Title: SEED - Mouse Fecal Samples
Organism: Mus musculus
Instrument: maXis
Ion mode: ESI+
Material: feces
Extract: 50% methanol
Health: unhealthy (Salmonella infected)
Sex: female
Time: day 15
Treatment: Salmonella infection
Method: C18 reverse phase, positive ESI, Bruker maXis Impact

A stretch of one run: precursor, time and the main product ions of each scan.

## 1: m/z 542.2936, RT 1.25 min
110.071, 625; 143.116, 80; 167.092, 253; 195.087, 999; 196.088, 123; 209.100, 56; 217.117, 70; 235.130, 57; 262.166, 66; 290.160, 426; 291.164, 120; 308.171, 453; 327.118, 59; 329.129, 85; 391.207, 138; 409.222, 140; 524.278, 70; 542.295, 417

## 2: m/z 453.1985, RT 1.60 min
120.080, 999; 121.083, 65; 129.064, 154; 131.081, 68; 159.075, 59; 166.087, 254; 170.090, 81; 171.076, 269; 189.087, 210; 190.087, 58; 191.117, 52; 198.087, 284; 216.096, 100; 217.080, 238; 235.107, 377; 237.122, 291; 241.129, 74; 263.102, 53

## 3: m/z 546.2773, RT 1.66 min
70.064, 42; 86.096, 21; 153.102, 24; 171.113, 59; 199.107, 98; 201.123, 747; 202.126, 83; 217.117, 999; 218.120, 120; 229.117, 226; 284.157, 34; 300.154, 46; 312.155, 28; 318.166, 109; 330.165, 76; 528.264, 26

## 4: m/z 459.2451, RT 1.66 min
70.065, 103; 74.061, 31; 86.096, 32; 173.131, 36; 187.144, 296; 245.114, 999; 246.115, 56; 247.113, 29

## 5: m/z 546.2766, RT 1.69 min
70.064, 61; 74.060, 23; 86.095, 31; 141.101, 33; 156.101, 36; 171.113, 42; 199.107, 96; 200.107, 31; 201.123, 651; 202.127, 72; 217.117, 999; 218.120, 87; 229.117, 233; 230.121, 27; 257.111, 24; 300.153, 51; 318.164, 129; 330.166, 41

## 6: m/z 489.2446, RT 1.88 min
86.096, 47; 110.071, 156; 122.072, 123; 136.076, 112; 150.065, 77; 167.092, 706; 168.094, 42; 178.061, 490; 195.088, 999; 196.091, 81; 197.127, 48; 242.152, 48; 273.135, 98; 295.117, 63; 296.127, 43; 358.150, 190; 454.206, 76; 489.242, 70

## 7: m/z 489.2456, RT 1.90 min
110.070, 149; 122.071, 282; 136.074, 127; 146.061, 39; 150.064, 175; 166.060, 107; 167.092, 866; 168.097, 83; 178.060, 459; 179.063, 79; 195.086, 999; 196.089, 192; 251.105, 45; 295.120, 46; 358.147, 89; 432.225, 37; 454.207, 80; 489.242, 45

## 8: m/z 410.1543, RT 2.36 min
91.055, 53; 110.070, 62; 118.086, 83; 119.048, 51; 121.062, 44; 136.075, 999; 137.077, 70; 141.067, 51; 156.098, 69; 157.057, 44; 171.108, 55; 175.053, 52; 189.122, 113; 191.047, 40; 201.123, 211; 222.076, 55; 228.095, 86; 239.102, 74

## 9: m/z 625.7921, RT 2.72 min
110.070, 33; 136.074, 213; 187.105, 45; 197.126, 28; 233.089, 30; 326.168, 38; 344.178, 25; 393.143, 33; 393.966, 28; 455.988, 24; 477.987, 42; 478.990, 30; 540.006, 67; 541.009, 84; 558.018, 31; 622.026, 391; 623.029, 999; 624.029, 168

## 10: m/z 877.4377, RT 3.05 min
204.095, 75; 212.102, 187; 284.122, 107; 299.133, 158; 301.149, 999; 302.152, 157; 412.217, 247; 413.216, 101; 430.227, 191; 431.228, 85; 446.201, 97; 448.216, 203; 549.300, 149; 559.285, 335; 560.286, 129; 577.294, 364; 578.297, 116; 877.438, 379

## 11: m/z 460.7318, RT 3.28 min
86.096, 93; 120.079, 999; 121.083, 109; 125.069, 106; 129.100, 67; 147.110, 54; 159.090, 225; 204.113, 52; 218.146, 72; 256.143, 150; 284.137, 164; 315.142, 57; 315.170, 62; 328.196, 78; 329.180, 96; 346.136, 54; 346.203, 76; 412.195, 115

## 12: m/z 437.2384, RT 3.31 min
72.080, 29; 86.095, 24; 119.048, 70; 120.079, 41; 146.164, 21; 147.042, 999; 148.046, 81; 203.116, 75; 204.100, 822; 205.103, 109; 218.115, 39; 221.126, 84; 274.189, 57; 275.173, 218; 276.176, 39; 292.199, 417; 293.203, 78; 421.209, 23

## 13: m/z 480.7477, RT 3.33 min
86.095, 495; 110.070, 699; 120.079, 553; 123.043, 162; 129.100, 140; 136.074, 999; 155.080, 141; 165.053, 557; 166.058, 173; 167.091, 156; 182.079, 411; 195.086, 487; 223.080, 147; 251.145, 155; 378.186, 166; 398.214, 264; 399.218, 152; 406.181, 289

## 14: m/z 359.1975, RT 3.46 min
86.095, 785; 87.099, 67; 110.069, 768; 120.079, 999; 121.082, 88; 166.061, 85; 166.085, 203; 173.126, 185; 187.141, 73; 193.107, 128; 195.084, 97; 199.179, 305; 221.101, 184; 234.120, 81; 239.110, 122; 251.146, 65; 320.170, 129; 338.182, 205

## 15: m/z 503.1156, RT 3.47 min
86.094, 121; 102.053, 37; 104.052, 57; 120.080, 149; 129.099, 107; 136.073, 104; 141.100, 39; 158.096, 47; 159.092, 50; 199.072, 73; 201.121, 175; 216.094, 109; 226.081, 52; 229.153, 72; 244.090, 95; 255.063, 999; 256.067, 161; 316.147, 44

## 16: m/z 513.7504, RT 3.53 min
86.094, 210; 101.069, 89; 110.070, 147; 120.079, 547; 129.100, 113; 136.073, 80; 159.091, 92; 166.084, 208; 173.127, 130; 176.108, 175; 205.097, 108; 221.126, 999; 222.130, 146; 226.119, 88; 249.120, 211; 267.131, 229; 277.118, 84; 450.235, 76

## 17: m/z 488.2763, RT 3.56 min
86.095, 144; 103.053, 37; 110.069, 75; 120.079, 999; 127.085, 68; 132.101, 36; 136.073, 76; 142.084, 64; 159.090, 37; 187.106, 570; 199.179, 52; 201.120, 40; 215.100, 121; 215.137, 43; 234.123, 38; 242.149, 44; 243.132, 50; 279.168, 220

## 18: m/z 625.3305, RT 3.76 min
101.070, 93; 120.079, 125; 191.115, 65; 200.101, 31; 219.111, 62; 231.111, 38; 279.167, 27; 347.168, 85; 389.215, 31; 393.968, 35; 455.984, 32; 475.990, 42; 477.986, 56; 540.002, 141; 541.007, 26; 558.013, 45; 622.024, 999; 623.027, 280

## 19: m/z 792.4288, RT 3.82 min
136.074, 123; 169.132, 226; 189.122, 60; 197.127, 352; 217.134, 63; 235.142, 317; 263.137, 951; 264.139, 170; 286.174, 999; 287.177, 135; 349.156, 59; 394.177, 545; 395.178, 106; 399.259, 132; 479.265, 80; 507.260, 156; 508.266, 71; 792.428, 120

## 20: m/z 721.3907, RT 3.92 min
104.052, 74; 136.074, 131; 215.137, 689; 216.141, 87; 217.136, 69; 235.142, 386; 236.148, 61; 245.128, 36; 263.137, 999; 264.140, 111; 328.222, 80; 349.153, 39; 394.176, 467; 395.179, 97; 479.265, 84; 507.259, 120; 508.263, 35; 721.395, 32

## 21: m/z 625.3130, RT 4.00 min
86.095, 153; 110.070, 55; 132.100, 60; 136.074, 61; 199.105, 105; 227.101, 201; 233.127, 72; 235.117, 261; 245.185, 84; 261.121, 102; 380.170, 255; 381.172, 71; 408.190, 80; 477.986, 56; 540.004, 120; 545.248, 60; 622.025, 999; 623.029, 270

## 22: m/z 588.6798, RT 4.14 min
86.096, 20; 110.070, 35; 120.080, 81; 136.073, 23; 156.074, 57; 187.107, 65; 229.151, 20; 259.082, 41; 263.134, 49; 343.163, 999; 344.168, 234; 345.172, 33; 464.210, 25; 465.219, 28; 466.227, 76; 467.235, 43; 468.241, 24; 469.258, 23

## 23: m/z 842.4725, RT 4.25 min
159.090, 242; 229.153, 489; 244.106, 151; 342.236, 213; 343.173, 135; 374.180, 318; 384.168, 158; 402.175, 575; 403.178, 119; 473.247, 264; 483.232, 375; 501.243, 988; 502.244, 284; 586.331, 284; 596.315, 192; 614.325, 999; 615.328, 390; 842.470, 168

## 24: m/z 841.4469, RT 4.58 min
86.096, 187; 136.074, 342; 215.136, 134; 233.126, 107; 237.121, 241; 247.106, 635; 248.111, 113; 261.123, 211; 265.117, 430; 328.218, 133; 360.190, 999; 361.194, 275; 374.206, 201; 378.200, 573; 463.289, 156; 491.285, 162; 596.305, 160; 655.340, 101

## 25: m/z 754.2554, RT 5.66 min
165.090, 23; 269.103, 27; 286.129, 283; 287.132, 72; 299.137, 999; 300.140, 156; 317.096, 51; 329.096, 43; 450.114, 244; 451.117, 59; 452.107, 32; 468.123, 74; 469.131, 32; 584.258, 356; 585.262, 181

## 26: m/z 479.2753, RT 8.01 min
137.058, 46; 479.276, 999

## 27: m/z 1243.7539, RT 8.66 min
126.054, 41; 138.054, 39; 144.064, 53; 168.065, 24; 186.075, 276; 187.078, 22; 204.085, 529; 205.090, 54; 264.268, 21; 366.138, 999; 367.142, 146; 368.142, 28; 518.491, 32; 536.500, 51

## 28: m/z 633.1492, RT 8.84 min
123.039, 50; 137.060, 53; 184.887, 53; 242.845, 91; 329.237, 62; 367.312, 49; 633.147, 999

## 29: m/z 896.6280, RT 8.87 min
264.269, 91; 265.261, 55; 272.254, 65; 282.278, 311; 283.281, 103; 300.290, 97; 314.264, 34; 318.301, 47; 518.486, 36; 519.497, 30; 536.502, 179; 537.506, 49; 554.513, 999; 555.517, 430; 556.514, 75; 572.523, 820; 573.526, 319; 574.529, 79

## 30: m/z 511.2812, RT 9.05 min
142.937, 999; 144.933, 27; 160.948, 35; 161.130, 42; 184.886, 41; 228.239, 29; 256.262, 183; 257.266, 42; 274.267, 34; 283.261, 224; 284.273, 24; 311.294, 38; 508.542, 24

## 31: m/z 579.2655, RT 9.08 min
142.937, 311; 164.919, 999; 166.910, 26; 184.888, 53; 577.423, 24

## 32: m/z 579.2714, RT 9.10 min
142.938, 190; 144.932, 28; 164.919, 999; 166.917, 29; 184.890, 25; 252.877, 22; 576.583, 24; 577.403, 23

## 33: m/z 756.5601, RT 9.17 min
502.335, 7; 756.559, 999

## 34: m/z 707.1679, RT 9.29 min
64.978, 18; 80.948, 20; 184.073, 25; 184.887, 35; 200.951, 60; 226.950, 23; 284.815, 20; 345.004, 17; 401.304, 23; 427.311, 20; 705.447, 19; 707.168, 999

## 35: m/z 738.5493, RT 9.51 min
484.326, 11; 738.548, 999

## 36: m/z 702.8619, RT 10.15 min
90.977, 95; 158.963, 234; 184.888, 88; 200.951, 81; 216.925, 65; 226.951, 999; 227.956, 45; 294.933, 46; 362.921, 226; 645.369, 53; 671.384, 202; 672.374, 116; 699.417, 59

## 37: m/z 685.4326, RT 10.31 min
158.963, 120; 195.100, 71; 206.896, 43; 216.922, 225; 226.951, 201; 243.938, 50; 307.153, 48; 354.837, 41; 423.192, 36; 546.481, 37; 547.496, 43; 599.532, 36; 617.458, 63; 681.785, 45; 682.461, 47; 683.408, 38; 683.549, 45; 685.432, 999

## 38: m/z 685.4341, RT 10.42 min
158.963, 217; 200.951, 70; 216.921, 256; 218.920, 123; 226.949, 311; 354.897, 34; 682.461, 35; 683.343, 34; 683.433, 34; 685.432, 999

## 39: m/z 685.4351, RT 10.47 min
90.976, 66; 123.042, 52; 158.963, 176; 216.921, 250; 218.918, 147; 226.951, 461; 243.939, 62; 352.897, 42; 682.127, 59; 682.460, 75; 682.792, 38; 683.437, 62; 685.436, 999

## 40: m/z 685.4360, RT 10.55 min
90.973, 39; 123.037, 29; 128.953, 29; 158.963, 122; 200.946, 46; 206.896, 57; 216.920, 356; 218.920, 82; 226.952, 263; 337.193, 34; 343.214, 49; 352.899, 29; 683.434, 77; 685.436, 999

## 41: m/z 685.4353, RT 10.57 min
158.960, 158; 193.080, 31; 197.071, 33; 200.946, 37; 216.922, 338; 218.918, 110; 226.950, 221; 237.105, 31; 342.867, 40; 352.906, 36; 560.501, 118; 682.485, 29; 683.352, 30; 683.458, 37; 683.554, 58; 685.434, 999

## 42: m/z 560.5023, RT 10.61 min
90.975, 73; 101.068, 24; 158.964, 128; 200.949, 51; 216.921, 43; 218.920, 51; 226.951, 159; 264.269, 110; 282.276, 40; 558.491, 45; 560.506, 999

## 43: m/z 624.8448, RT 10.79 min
158.962, 67; 216.921, 82; 218.920, 21; 226.950, 143; 393.968, 29; 477.989, 50; 540.007, 95; 558.017, 48; 621.415, 21; 622.026, 999; 623.031, 164

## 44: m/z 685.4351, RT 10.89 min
685.435, 999

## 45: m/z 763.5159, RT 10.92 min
90.976, 32; 101.070, 999; 102.073, 77; 158.962, 73; 216.921, 173; 218.919, 57; 226.950, 301; 352.895, 123; 362.930, 50; 420.885, 57; 430.906, 22; 663.451, 21

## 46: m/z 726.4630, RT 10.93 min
685.434, 999; 686.437, 499; 687.441, 117

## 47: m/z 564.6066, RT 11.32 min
90.976, 99; 158.963, 277; 226.951, 502; 252.269, 102; 253.268, 23; 264.268, 999; 265.271, 150; 267.266, 67; 268.272, 24; 282.279, 153; 283.280, 36; 284.295, 47; 292.300, 22; 310.308, 51; 561.398, 53; 561.523, 400; 562.529, 93; 564.609, 278

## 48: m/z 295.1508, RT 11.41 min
90.976, 999; 158.963, 412; 179.065, 171; 226.950, 120; 235.092, 115; 235.131, 56; 237.109, 242; 293.143, 51

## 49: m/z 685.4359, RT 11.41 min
123.040, 13; 158.962, 11; 163.073, 12; 216.921, 66; 217.075, 12; 218.918, 13; 226.951, 69; 253.110, 11; 343.216, 12; 559.513, 13; 683.341, 13; 683.441, 23; 683.575, 22; 683.628, 14; 685.435, 999

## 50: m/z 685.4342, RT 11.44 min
158.963, 37; 216.920, 72; 218.916, 12; 226.950, 59; 243.947, 11; 342.865, 12; 625.305, 13; 682.575, 12; 683.434, 23; 683.573, 10; 683.623, 42; 685.435, 999

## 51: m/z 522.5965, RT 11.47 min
90.977, 57; 158.963, 42; 179.066, 21; 209.080, 21; 237.107, 22; 281.139, 30; 293.137, 22; 298.348, 23; 309.165, 25; 481.291, 34; 482.288, 30; 519.252, 23; 520.581, 27; 522.599, 999

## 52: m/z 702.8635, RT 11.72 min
90.976, 51; 158.963, 292; 159.966, 23; 169.044, 21; 226.951, 999; 227.954, 23; 294.938, 60; 362.925, 164; 430.915, 22; 699.465, 21

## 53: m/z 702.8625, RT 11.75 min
90.976, 115; 158.963, 271; 191.026, 22; 216.920, 21; 226.950, 999; 227.952, 72; 228.951, 27; 294.938, 54; 362.926, 224; 430.914, 63; 699.608, 21

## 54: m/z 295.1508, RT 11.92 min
90.976, 999; 158.192, 65; 158.963, 262; 162.997, 42; 179.068, 84; 226.948, 73; 235.093, 68; 237.111, 235; 293.145, 39

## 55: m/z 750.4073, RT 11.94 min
158.961, 49; 216.919, 48; 226.948, 132; 709.380, 999; 710.385, 422; 711.380, 499; 712.379, 165; 713.390, 37

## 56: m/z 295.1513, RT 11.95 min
90.976, 999; 123.040, 60; 158.963, 343; 179.067, 102; 195.096, 56; 226.953, 75; 235.096, 124; 237.110, 223; 293.137, 51

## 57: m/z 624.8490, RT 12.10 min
158.963, 25; 200.951, 66; 226.951, 36; 331.953, 23; 393.970, 25; 475.996, 26; 477.988, 47; 540.007, 105; 541.005, 28; 558.018, 42; 622.029, 999; 623.033, 167

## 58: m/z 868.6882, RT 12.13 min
90.974, 8; 158.963, 18; 200.953, 20; 216.921, 7; 226.951, 72; 242.930, 6; 336.925, 15; 362.923, 27; 394.889, 8; 404.914, 9; 430.910, 7; 447.905, 5; 456.835, 6; 462.880, 6; 472.901, 6; 598.859, 9; 866.685, 6; 868.684, 999
